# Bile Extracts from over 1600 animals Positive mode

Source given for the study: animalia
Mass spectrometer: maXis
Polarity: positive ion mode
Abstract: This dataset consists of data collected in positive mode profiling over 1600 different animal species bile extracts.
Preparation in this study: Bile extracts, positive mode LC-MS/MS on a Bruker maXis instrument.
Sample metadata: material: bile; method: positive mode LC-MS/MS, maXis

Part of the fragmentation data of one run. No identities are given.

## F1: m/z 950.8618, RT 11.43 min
158.966[13], 200.954[20], 226.953[80], 270.978[100], 362.924[29], 406.956[32], 430.916[16], 472.884[15], 474.936[39], 542.924[17]

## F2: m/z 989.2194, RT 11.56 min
135.010[8], 226.950[76], 270.982[9], 312.021[8], 362.912[24], 430.910[26], 670.614[8], 987.070[13], 987.220[100], 989.214[94]

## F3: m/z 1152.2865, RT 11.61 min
226.947[14], 270.978[12], 355.063[6], 357.063[5], 359.027[5], 362.920[6], 371.097[7], 474.925[10], 542.911[6], 1152.281[100]

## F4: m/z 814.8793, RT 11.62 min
135.003[36], 200.947[14], 226.951[44], 269.958[6], 270.975[100], 271.984[6], 336.916[8], 362.931[13], 404.910[6], 406.954[15]

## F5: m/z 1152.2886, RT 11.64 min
226.956[6], 355.064[5], 357.061[3], 359.024[4], 371.101[5], 429.089[3], 445.116[3], 474.935[3], 610.917[4], 1152.291[100]

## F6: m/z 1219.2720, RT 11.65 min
467.098[40], 541.121[100], 542.123[68], 543.117[44], 615.138[50], 655.141[45], 656.138[36], 1151.290[41], 1152.288[48], 1153.283[34]

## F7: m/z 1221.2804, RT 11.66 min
467.100[40], 541.117[100], 542.114[83], 543.110[42], 617.138[40], 655.118[35], 656.132[34], 1151.281[44], 1152.296[36], 1153.283[55]

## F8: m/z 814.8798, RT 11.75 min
135.003[25], 200.948[18], 226.950[71], 256.968[8], 270.975[100], 336.931[11], 338.956[10], 362.921[12], 404.914[7], 406.956[18]

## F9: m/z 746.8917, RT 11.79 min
135.001[30], 158.958[7], 200.949[35], 202.988[9], 226.953[35], 270.977[100], 342.044[6], 406.940[11], 474.939[6], 709.387[7]

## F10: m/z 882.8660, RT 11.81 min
135.003[29], 200.945[16], 226.920[19], 226.949[47], 268.962[10], 270.975[100], 336.917[15], 404.916[11], 406.941[25], 474.930[23]

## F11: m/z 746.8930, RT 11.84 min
134.962[6], 135.003[37], 158.966[11], 200.951[27], 226.947[28], 227.952[7], 269.991[6], 270.976[100], 336.929[8], 340.971[5]

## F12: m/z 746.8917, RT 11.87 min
134.024[6], 134.973[6], 135.003[33], 158.967[14], 200.950[43], 226.950[46], 270.975[100], 271.981[12], 336.917[13], 406.914[6]

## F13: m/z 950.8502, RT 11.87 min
200.951[12], 226.953[50], 270.976[100], 336.924[13], 362.931[24], 404.930[15], 406.954[33], 430.916[13], 472.909[18], 474.919[30]

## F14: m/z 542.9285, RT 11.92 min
135.003[100], 136.012[6], 158.961[6], 200.951[21], 202.990[5], 204.072[5], 242.988[4], 256.261[7], 270.979[10], 311.295[4]

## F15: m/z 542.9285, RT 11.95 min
134.013[5], 135.004[100], 135.999[7], 158.963[6], 200.954[19], 202.998[5], 205.046[4], 226.953[9], 270.982[11], 311.295[4]

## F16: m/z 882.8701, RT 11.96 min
135.002[25], 158.964[10], 200.953[19], 226.952[55], 270.974[100], 336.925[18], 362.929[9], 404.913[12], 406.953[25], 474.943[19]

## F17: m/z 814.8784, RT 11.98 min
135.005[36], 200.954[23], 202.991[9], 226.950[74], 268.961[25], 270.976[100], 271.978[15], 336.927[13], 362.920[11], 406.948[19]

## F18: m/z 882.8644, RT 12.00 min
135.002[10], 200.948[11], 226.951[43], 270.975[100], 294.941[8], 336.928[10], 362.882[7], 362.926[10], 406.950[18], 474.948[11]

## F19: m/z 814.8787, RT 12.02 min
135.004[52], 158.964[18], 200.952[25], 226.949[59], 270.935[13], 270.978[100], 336.926[16], 406.944[9], 430.912[10], 474.942[13]

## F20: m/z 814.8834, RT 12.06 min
135.002[48], 184.067[10], 200.947[25], 226.951[49], 270.926[10], 270.976[100], 271.985[12], 336.915[18], 362.916[9], 406.937[10]

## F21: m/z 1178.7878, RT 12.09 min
158.962[19], 226.951[100], 362.915[36], 430.911[58], 498.906[25], 566.884[31], 634.870[23], 702.868[23], 770.837[12], 838.838[11]

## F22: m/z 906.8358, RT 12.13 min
158.965[13], 200.951[7], 216.924[6], 226.951[100], 227.956[7], 294.901[6], 294.934[15], 362.924[22], 430.912[22], 498.895[12]

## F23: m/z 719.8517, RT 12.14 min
135.005[12], 158.963[26], 175.943[8], 200.955[21], 226.950[100], 243.947[20], 244.982[37], 294.939[18], 362.921[8], 378.923[8]

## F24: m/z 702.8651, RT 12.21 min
158.964[23], 184.073[27], 200.950[4], 226.951[100], 227.949[4], 294.936[4], 362.928[11], 430.909[5]

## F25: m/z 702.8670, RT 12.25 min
158.966[22], 184.073[10], 226.951[100], 294.938[4], 362.926[11], 430.907[5]

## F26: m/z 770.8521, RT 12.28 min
158.966[16], 184.071[6], 226.951[100], 227.954[5], 294.941[5], 362.928[17], 430.909[10], 498.897[3]

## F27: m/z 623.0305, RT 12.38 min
351.955[16], 393.970[37], 413.971[15], 455.971[15], 475.985[25], 477.989[38], 540.003[96], 541.012[15], 558.016[36], 623.033[100]

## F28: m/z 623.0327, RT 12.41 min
393.969[19], 413.973[17], 415.971[16], 455.986[20], 475.990[21], 477.992[39], 540.004[100], 541.017[11], 558.020[31], 623.032[89]

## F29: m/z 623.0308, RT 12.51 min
331.952[17], 393.969[28], 413.975[14], 415.973[20], 455.985[21], 475.995[22], 477.988[37], 540.007[100], 558.019[44], 623.033[84]

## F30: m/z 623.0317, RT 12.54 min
331.955[16], 393.971[32], 413.978[16], 415.972[21], 455.988[21], 475.996[27], 477.990[40], 540.005[100], 558.018[34], 623.034[85]
